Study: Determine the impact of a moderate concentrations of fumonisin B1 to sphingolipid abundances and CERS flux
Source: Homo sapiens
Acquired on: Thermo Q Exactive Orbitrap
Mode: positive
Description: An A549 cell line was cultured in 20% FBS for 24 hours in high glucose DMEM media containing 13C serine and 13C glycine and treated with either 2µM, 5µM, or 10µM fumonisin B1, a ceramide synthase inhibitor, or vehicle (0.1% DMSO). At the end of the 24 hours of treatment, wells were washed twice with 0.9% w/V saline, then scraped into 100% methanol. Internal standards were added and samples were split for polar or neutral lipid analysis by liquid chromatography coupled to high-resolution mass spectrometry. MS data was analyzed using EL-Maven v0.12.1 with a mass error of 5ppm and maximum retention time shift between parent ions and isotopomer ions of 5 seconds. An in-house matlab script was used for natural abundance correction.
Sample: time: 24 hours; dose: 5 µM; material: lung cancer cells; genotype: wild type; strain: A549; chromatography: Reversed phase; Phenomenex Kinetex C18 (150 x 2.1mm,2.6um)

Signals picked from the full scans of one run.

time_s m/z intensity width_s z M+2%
308 283.121 1.6e5 36 - -
310 263.056 5.6e5 32 - -
310 456.317 4.5e5 11 - -
310 269.175 3.3e5 6 1 -
310 224.063 3.1e5 33 - -
310 550.323 3.1e5 24 1 -
310 239.107 2.8e5 6 - -
310 335.219 2.5e5 6 - -
310 329.005 2.4e5 7 - -
310 327.008 2.2e5 8 - -
310 416.301 2.0e5 11 1 -
310 478.330 2.0e5 10 2 -
310 227.201 1.5e5 14 - -
310 339.253 1.5e5 30 - -
310 313.237 9.4e5 7 1 -
311 322.259 4.0e5 12 1 -
311 330.264 3.7e5 7 1 -
311 456.819 2.0e5 11 2 -
312 402.249 4.9e5 19 1 -
312 404.265 3.0e5 26 1 -
312 350.218 2.3e5 13 - -
314 366.285 1.3e6 10 1 -
314 674.469 1.3e6 9 1 6
314 390.278 1.1e6 10 2 -
314 412.291 1.0e6 10 2 -
314 718.495 7.0e5 10 1 8
314 476.286 6.8e5 20 1 -
314 434.304 6.7e5 10 2 -
314 371.241 4.1e5 10 - -
314 368.264 2.5e5 10 2 -
314 315.217 2.2e5 10 1 -
314 305.232 1.7e5 12 - -
314 349.259 1.7e5 11 - -
314 630.443 1.6e6 10 1 6
314 406.244 3.5e5 24 1 -
314 359.164 3.1e5 5 1 -
315 327.253 3.0e5 7 1 -
315 415.267 4.9e5 10 1 -
315 349.235 1.7e5 6 - -
317 459.293 4.6e5 10 - -
317 503.320 3.5e5 9 - -
317 547.346 2.5e5 10 - -
317 591.372 1.9e5 9 - -
317 474.307 1.4e5 84 - -
318 552.385 2.5e5 8 2 -
318 566.318 1.6e5 26 1 -
318 530.372 6.1e5 7 2 -
318 418.280 2.3e5 35 - -
321 341.269 1.6e5 13 1 -
321 508.359 9.5e5 8 2 -
321 295.227 3.1e5 12 1 -
321 285.206 1.5e5 15 - -
322 486.346 1.0e6 10 2 -
324 464.333 9.8e5 9 2 -
325 442.320 8.3e5 9 2 -
327 337.178 3.0e5 5 1 -
327 420.306 6.8e5 8 2 -
327 398.293 4.7e5 10 1 -
327 277.180 4.6e5 5 1 -
327 271.227 3.3e5 25 1 -
327 221.117 2.9e5 5 1 -
327 283.191 2.6e5 5 1 -
327 332.243 2.3e5 24 1 -
327 294.207 2.1e5 4 - -
327 285.243 2.1e5 21 1 -
327 300.217 1.7e5 5 - -
328 734.527 1.1e6 10 1 -
328 418.244 3.8e5 10 1 -
328 376.280 2.6e5 10 2 -
329 492.281 8.0e5 19 1 -
329 398.795 2.3e5 9 - -
329 383.279 2.9e5 7 1 -
329 329.232 1.8e5 10 - -
329 313.180 1.6e5 20 1 -
330 400.306 2.5e5 7 1 -
330 341.154 1.7e5 5 1 -
330 381.146 1.6e5 5 - -
330 330.207 1.5e5 14 - -
331 359.164 4.0e5 5 1 -
332 646.475 1.8e6 12 1 -
332 690.501 1.3e6 11 1 8
332 297.243 1.1e6 6 1 -
332 325.201 6.8e5 5 1 -
332 279.232 2.5e5 10 1 -
332 314.269 1.5e5 6 - -
333 515.367 3.5e5 8 2 -
335 493.354 7.7e5 8 2 -
335 603.452 5.9e5 13 1 -
335 524.164 1.9e5 12 1 -
337 471.341 1.2e6 7 2 -
337 299.222 3.6e5 7 1 -
337 236.222 1.6e5 21 - -
337 388.306 1.6e5 10 1 -
338 449.327 1.1e6 8 2 -
338 230.248 3.1e5 7 1 -
338 385.295 1.6e5 10 1 -
338 277.216 1.6e5 20 - -
339 357.311 1.5e5 7 - -
339 427.314 6.3e5 10 2 -
341 594.161 1.8e5 6 1 -
